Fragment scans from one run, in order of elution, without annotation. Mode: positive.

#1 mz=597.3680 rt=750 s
108.088	673
115.084	877
117.092	490
119.086	530
137.101	408
144.927	449
172.932	857
175.026	571
175.122	612
223.031	469
226.223	408
252.185	408
319.234	490
373.240	550
412.170	693
421.040	550
426.901	449
441.278	428
481.223	999
483.353	490
493.297	408
518.316	408
547.363	897
552.311	428
557.282	449
568.334	428
574.382	449
574.690	490

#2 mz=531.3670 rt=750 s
103.019	999
122.923	699
139.071	599
152.068	599
205.083	599
216.988	599
261.111	799
266.243	666
277.137	666
314.864	633
336.948	766
363.177	633
374.304	799
387.323	766
408.784	766
427.116	633
486.424	599
490.379	799
491.197	599
497.369	599
503.284	866
509.767	899
521.281	699

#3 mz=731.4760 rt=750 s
175.133	252
195.001	637
195.009	999
195.018	446
196.018	278
235.148	182
270.195	287
271.219	208
308.191	208
315.092	260
345.277	252
370.751	208
429.165	174
436.183	243
450.364	460
461.348	252
471.308	174
514.409	226
534.392	182
537.491	912
538.489	217
559.496	208
565.068	182
656.362	208
661.849	269
673.944	182
676.453	243
713.445	217

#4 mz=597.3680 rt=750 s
81.073	440
89.059	339
108.085	474
117.092	339
133.086	457
175.132	339
181.078	339
221.088	762
233.174	305
251.187	339
258.124	880
328.886	457
331.167	322
337.163	406
356.194	339
361.167	305
381.462	322
427.267	339
489.202	373
497.381	322
498.309	999
501.438	305
509.283	356
513.312	406
526.352	305
538.331	356
552.411	474
556.405	322

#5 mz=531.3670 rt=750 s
134.091	487
156.061	487
199.099	487
231.060	999
288.148	512
330.855	512
345.200	536
349.199	560
355.286	804
367.298	463
390.786	512
399.395	487
406.297	463
407.175	438
431.374	487
441.366	779
457.097	536
487.251	974
514.338	853

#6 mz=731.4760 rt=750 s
113.070	50
149.059	61
194.994	199
195.005	999
195.018	155
196.007	61
257.130	53
367.246	56
371.196	53
405.214	69
498.853	56
501.311	82
504.319	48
537.482	61
537.496	125
538.502	56
539.997	64
543.675	53
552.069	48
559.474	80
560.492	104
571.002	77
648.424	48
717.430	53

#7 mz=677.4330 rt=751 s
133.071	32
147.008	18
167.932	27
284.143	16
313.199	14
331.127	13
409.306	23
418.373	13
454.382	19
459.391	18
512.313	23
529.410	15
542.074	22
569.762	18
573.379	15
583.375	18
635.181	17
641.432	14
641.928	28
641.966	26
642.651	15
648.414	13
648.937	30
662.255	18
677.443	999

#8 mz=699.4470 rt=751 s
117.091	380
179.126	400
227.124	400
248.899	420
291.257	440
311.290	780
313.307	500
347.157	380
353.140	440
411.202	999
425.261	380
433.067	420
451.024	420
452.778	580
471.501	720
483.341	500
511.315	500
514.353	400
536.260	440
545.319	939
616.963	440
640.252	380
641.969	400
670.446	679
671.406	420
673.761	520
681.417	480
696.068	400

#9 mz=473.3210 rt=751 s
89.063	119
119.080	102
123.119	136
130.036	114
132.011	153
172.016	136
201.060	148
213.120	176
258.818	102
273.116	108
308.164	114
315.196	114
327.972	108
329.121	182
344.255	114
347.157	131
355.280	114
359.094	114
362.200	148
362.216	119
426.279	108
432.286	131
433.338	278
442.215	148
450.285	114
455.333	114
465.268	119
473.326	999

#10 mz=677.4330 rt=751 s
131.074	387
175.130	484
216.156	790
223.146	451
249.175	322
370.921	290
371.862	290
395.132	339
492.840	290
508.106	370
537.461	387
548.332	322
577.346	322
585.131	757
586.417	322
589.375	484
636.983	322
637.320	290
637.433	306
641.425	999
641.944	870
642.437	693
656.446	467
661.428	387
674.438	290

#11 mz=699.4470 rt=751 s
59.047	18
131.070	19
140.068	17
312.301	17
339.142	20
347.146	38
378.891	32
393.277	18
429.275	20
440.245	23
446.297	19
479.982	18
497.340	20
507.214	26
527.780	17
545.297	20
566.658	67
583.362	23
600.780	17
619.347	50
640.404	20
691.463	39
697.434	22
699.451	999

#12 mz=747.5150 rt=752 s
97.111	581
115.074	441
119.078	883
195.009	999
243.020	418
300.696	650
322.225	534
344.082	604
344.822	488
367.187	418
423.299	511
493.820	488
508.355	674
531.125	464
531.253	441
653.021	743
664.973	627
685.504	418
689.111	720
704.497	441
711.254	418
717.584	557
720.458	604
721.439	557
730.402	464

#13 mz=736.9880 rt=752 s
191.074	39
213.223	26
239.143	24
333.203	26
344.237	23
349.176	22
559.353	22
621.428	23
634.626	31
677.371	23
697.054	74
708.486	30
710.369	24
719.451	24
719.551	41
736.994	999

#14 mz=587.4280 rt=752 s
123.042	185
141.084	185
151.070	258
163.073	216
198.023	196
212.070	185
241.898	185
254.823	227
291.215	391
291.861	258
301.063	237
327.146	185
357.139	206
358.212	381
472.257	185
496.419	278
543.298	999
547.328	412

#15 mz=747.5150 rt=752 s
112.109	29
177.000	36
178.109	44
244.157	61
310.208	64
341.210	47
362.164	32
399.059	29
453.809	38
498.429	32
505.349	27
552.495	38
559.217	46
568.986	52
586.702	49
593.962	30
597.358	27
612.309	27
616.518	46
665.114	32
665.976	32
695.302	27
733.266	27
734.351	30
738.513	30
747.511	999

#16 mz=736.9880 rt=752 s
103.041	47
133.085	50
240.156	34
283.850	40
403.117	53
404.789	31
432.337	29
488.161	29
518.212	37
549.354	41
562.314	27
564.369	27
569.455	27
570.338	41
607.047	46
636.368	41
733.706	43
736.994	999

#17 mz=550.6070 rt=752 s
96.097	999
138.089	506
241.105	397
299.344	385
505.374	397

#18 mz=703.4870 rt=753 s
101.061	12
101.103	15
214.117	13
221.143	11
231.107	11
271.156	14
397.184	15
434.219	12
450.118	19
460.306	34
460.670	19
466.281	13
510.854	11
522.326	12
527.410	11
531.321	14
543.294	18
568.757	12
577.392	11
587.394	19
617.403	11
638.111	19
663.064	12
663.920	11
666.432	11
685.349	24
686.728	11
703.495	999

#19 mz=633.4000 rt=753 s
101.102	534
140.071	465
157.099	558
157.129	581
267.853	534
350.868	534
374.225	651
416.759	488
451.135	488
473.052	418
480.891	813
503.301	604
514.576	999
518.096	836
518.556	488
533.567	465
546.786	534
561.432	651
571.110	604
591.404	488
605.362	767
621.459	744
627.349	465

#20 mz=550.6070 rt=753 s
187.071	484
208.952	562
298.348	562
366.195	999
415.124	515
489.357	453

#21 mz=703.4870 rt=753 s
149.101	500
249.167	500
261.114	500
269.042	500
308.861	749
376.228	999
384.948	749
387.907	527
404.230	777
405.214	555
427.264	860
469.549	500
514.141	666
518.438	638
546.193	555
570.409	500
587.561	500
615.313	555
640.563	583
653.898	638
660.435	500
662.442	555
675.269	555
685.482	500
686.703	694
693.435	527

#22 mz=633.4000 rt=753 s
161.013	51
214.921	51
226.949	71
289.196	53
362.758	78
367.193	56
370.952	96
375.266	56
377.198	58
388.805	71
391.254	129
395.232	71
413.056	51
423.321	66
431.229	51
432.969	51
435.160	61
465.286	76
475.436	53
485.669	51
507.018	88
507.333	66
520.938	48
619.411	48
633.404	999

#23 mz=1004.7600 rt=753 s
99.082	47
115.073	50
117.092	45
157.121	139
215.166	107
331.263	77
389.295	84
693.036	47
707.828	50
719.439	52
831.574	50
988.781	47
1004.745	999

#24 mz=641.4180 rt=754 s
641.361	6
641.431	999

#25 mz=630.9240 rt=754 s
117.088	521
164.921	478
175.126	500
193.086	586
258.940	608
275.157	478
317.105	434
324.028	782
350.202	413
395.905	456
420.008	413
430.667	456
487.819	586
499.307	543
505.332	434
542.350	760
545.385	478
555.416	456
557.464	999
573.377	478
591.259	434
591.388	456
613.356	434
615.283	413

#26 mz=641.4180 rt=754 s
512.617	999

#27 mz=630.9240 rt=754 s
81.033	313
101.092	343
117.089	731
119.092	865
157.122	582
161.022	999
220.137	418
233.177	373
234.206	641
254.814	358
255.006	328
259.096	313
317.013	313
321.243	313
322.011	373
333.190	403
447.247	671
447.744	298
455.150	298
515.335	477
517.303	298
549.903	298
562.093	492
564.341	597
564.373	343
573.371	552
574.384	627
597.895	671

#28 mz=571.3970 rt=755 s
89.062	999
121.089	225
123.947	325
140.146	300
161.072	375
175.131	275
204.981	250
221.159	250
252.978	262
254.186	262
255.034	225
258.819	287
259.182	250
279.209	387
283.183	300
316.116	225
334.911	225
405.199	325
417.874	225
426.987	250
430.072	275
431.115	225
471.376	250
519.801	225
526.412	250
549.370	250

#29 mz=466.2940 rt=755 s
80.943	295
95.087	295
142.157	377
189.158	671
190.092	295
191.013	295
216.093	295
219.093	295
221.092	393
230.916	622
242.159	409
251.054	491
272.997	311
318.178	999
320.194	295
341.102	442
341.213	328
367.276	360
367.789	360
384.327	295
405.377	295
425.233	377
425.283	885
432.135	295

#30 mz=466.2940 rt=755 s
101.057	231
109.104	651
133.081	231
137.054	148
145.061	165
187.041	148
199.172	173
216.141	148
239.140	148
253.053	346
287.164	148
289.247	214
309.775	148
343.186	148
349.114	272
353.193	148
366.330	165
384.291	198
385.180	181
398.193	173
409.311	198
414.189	214
425.293	999
426.282	437

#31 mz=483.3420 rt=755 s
90.060	250
117.063	777
126.971	250
133.088	957
189.045	277
207.972	388
220.211	305
221.035	277
221.143	458
227.172	264
232.096	402
239.137	305
288.239	291
292.166	402
301.077	305
311.122	416
329.164	541
329.182	555
409.246	291
413.220	305
413.284	264
442.286	572
442.300	361
443.197	347
443.266	291
443.310	999
466.441	305
475.213	277

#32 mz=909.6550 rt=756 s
110.067	11
250.936	12
433.356	9
476.937	9
498.323	21
503.343	15
551.319	9
701.950	11
708.613	11
742.324	12
873.546	10
874.548	9
909.650	999

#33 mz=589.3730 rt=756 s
79.055	539
123.939	479
164.921	360
192.060	440
261.150	440
331.256	619
333.203	579
396.035	479
398.976	360
487.826	500
496.453	479
501.608	639
506.349	479
526.769	500
529.408	360
545.425	639
586.488	999

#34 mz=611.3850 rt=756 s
85.111	67
119.953	51
123.074	54
169.058	64
233.078	67
255.231	51
259.083	56
316.234	64
322.249	64
335.212	54
351.133	51
351.184	72
368.429	54
431.310	86
469.362	54
485.389	107
488.121	54
510.193	51
523.326	105
527.169	134
535.636	67
548.395	54
567.449	59
570.357	51
571.374	51
575.524	164
609.171	75
611.384	999

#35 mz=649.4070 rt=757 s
59.047	549
101.093	300
115.077	300
117.092	616
175.130	999
197.072	300
206.087	416
233.173	350
270.797	300
280.101	433
283.046	333
283.180	333
309.229	599
321.128	350
331.107	383
338.944	433
364.251	549
386.879	500
387.256	300
409.169	316
432.033	399
467.040	399
510.797	399
524.070	649
525.351	316
561.886	416
609.285	666
631.012	350

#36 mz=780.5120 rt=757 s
101.056	26
139.108	32
256.856	36
386.108	22
407.897	22
434.192	22
468.346	22
492.769	25
498.291	20
549.437	20
568.987	20
591.330	20
653.326	30
709.148	21
721.375	29
721.843	22
737.838	24
766.175	20
776.487	27
780.515	999

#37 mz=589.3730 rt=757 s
113.078	345
157.103	431
189.110	345
205.149	310
260.159	448
275.208	534
277.180	362
311.247	672
415.110	585
453.161	999
457.365	431
469.311	327
491.356	345
500.289	362
519.040	827
549.358	379
555.422	345
561.342	362
566.874	327
572.451	448

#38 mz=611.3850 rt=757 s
58.043	617
156.142	881
207.035	705
213.170	529
228.236	646
245.151	588
283.255	529
293.871	999
327.198	529
335.167	646
336.215	588
355.076	705
356.067	705
357.072	646
359.176	793
367.255	588
371.227	617
371.238	823
372.096	529
449.371	529
450.169	529
494.374	676
517.847	588
558.398	588
567.358	529
607.397	588

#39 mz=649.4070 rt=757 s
117.093	708
157.125	368
175.135	999
176.138	153
231.152	139
233.185	132
251.184	194
314.192	132
316.203	236
333.154	146
339.174	243
349.267	215
357.235	139
393.300	201
406.202	153
430.221	139
431.134	132
440.259	160
484.351	208
503.373	250
557.891	347
575.443	166
577.410	375
581.116	250
605.240	132
605.914	139
607.887	187
627.842	208

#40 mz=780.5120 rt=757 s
247.154	15
296.165	28
355.066	16
363.181	19
412.188	13
435.112	13
436.964	13
462.307	18
484.450	15
493.320	17
521.520	19
574.935	17
597.422	15
600.363	16
611.100	15
639.013	17
650.719	26
663.854	16
705.436	16
713.382	14
716.940	13
730.480	13
735.234	15
737.212	15
737.430	17
780.518	999

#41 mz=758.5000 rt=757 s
133.078	17
171.115	18
184.077	34
235.179	54
257.169	16
272.253	16
286.832	19
330.945	18
341.028	23
392.270	20
403.721	24
407.128	20
415.217	17
465.697	18
473.866	26
543.927	25
590.366	18
639.422	26
641.127	19
641.924	21
676.930	18
691.403	50
740.577	17
749.875	19
758.510	999

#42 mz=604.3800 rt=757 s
107.966	206
164.090	666
207.040	206
210.162	323
269.042	206
273.100	216
280.233	176
281.846	314
316.195	255
372.729	206
373.064	206
377.207	196
401.336	176
437.239	186
438.260	999
449.226	559
500.416	549
505.717	176
519.043	274
558.268	176
569.933	206
575.707	235
588.450	235
591.412	186

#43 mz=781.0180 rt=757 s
294.990	18
408.856	20
417.139	20
439.267	18
465.342	21
483.378	18
604.571	19
607.019	22
656.934	18
669.955	28
713.473	23
764.621	20
781.022	999

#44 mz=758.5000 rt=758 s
88.072	17
175.133	29
184.074	17
219.022	19
237.158	18
286.167	27
306.127	13
317.300	32
354.220	35
375.316	13
399.184	14
402.663	13
409.134	32
418.963	14
442.886	14
443.980	13
512.298	14
538.539	16
544.911	14
587.458	14
590.425	17
590.473	16
675.095	21
681.927	14
683.518	21
708.559	14
718.972	14
758.505	999

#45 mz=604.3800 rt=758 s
101.059	558
207.100	529
229.053	705
299.026	529
311.292	529
335.204	558
359.141	764
376.219	617
408.977	529
437.218	676
447.314	529
480.243	529
487.303	999
504.453	588
522.958	558
530.441	793
534.198	529
563.176	617
563.424	588
594.555	529
600.466	735

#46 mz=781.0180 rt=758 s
80.946	25
197.129	24
463.029	85
543.398	64
664.487	50
672.434	25
681.632	25
702.662	29
764.519	26
766.979	31
781.020	999

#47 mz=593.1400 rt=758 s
73.047	64
91.053	57
101.059	45
147.068	61
177.094	52
195.103	59
221.084	84
239.131	57
266.997	289
267.011	120
267.973	48
281.055	436
282.057	64
285.107	48
317.294	64
355.067	999
355.085	359
356.079	300
357.200	52
400.991	270
414.171	48
419.063	75
431.258	48
437.322	55
466.074	64
517.426	66
552.279	48
553.340	59

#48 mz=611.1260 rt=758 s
107.972	300
133.087	129
221.093	202
224.078	208
226.989	172
266.988	147
322.979	123
332.212	123
355.076	999
356.070	503
357.075	159
371.100	110
384.090	202
416.685	368
442.888	202
460.173	110
468.903	129
481.031	270
490.061	129
552.455	129
555.175	110
571.220	123
592.411	110

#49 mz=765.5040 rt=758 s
123.043	44
175.145	48
233.182	42
299.140	40
310.283	46
329.112	36
534.354	54
555.487	147
596.380	44
598.351	62
599.467	60
605.281	40
629.270	48
726.718	40
741.478	36
748.723	38
765.496	999

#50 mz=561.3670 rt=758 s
109.072	35
222.119	75
222.152	39
223.150	41
240.866	47
255.034	35
258.911	37
259.097	39
286.019	37
289.028	49
289.243	39
292.284	43
307.168	39
312.221	92
323.151	41
389.088	37
399.058	35
431.689	41
439.816	35
455.113	39
476.803	35
503.481	63
520.247	39
520.285	41
521.270	35
543.442	37
544.340	35
561.366	999

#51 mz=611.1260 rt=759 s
102.054	285
205.262	296
237.013	214
267.011	285
281.051	194
313.111	183
347.220	224
355.066	825
355.081	999
356.062	204
364.267	214
371.096	255
388.952	224
389.343	194
392.292	214
556.246	194
558.550	255
577.028	183
593.043	245

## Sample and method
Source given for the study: cover crops
Study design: Root exudates of about 19 cover crop species were profiled by untapped LC-MS/MS in data-dependent acquisition mode. Each species has about three replicates, alongside pooled QC and blank samples. The design supports comparing exudate profiles between species.
Preparation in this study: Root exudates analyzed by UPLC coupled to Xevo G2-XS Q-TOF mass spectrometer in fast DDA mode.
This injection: material: root exudate
Title: CoverCrop RootExudates LCMS/MS DDA
Tags: cover crops
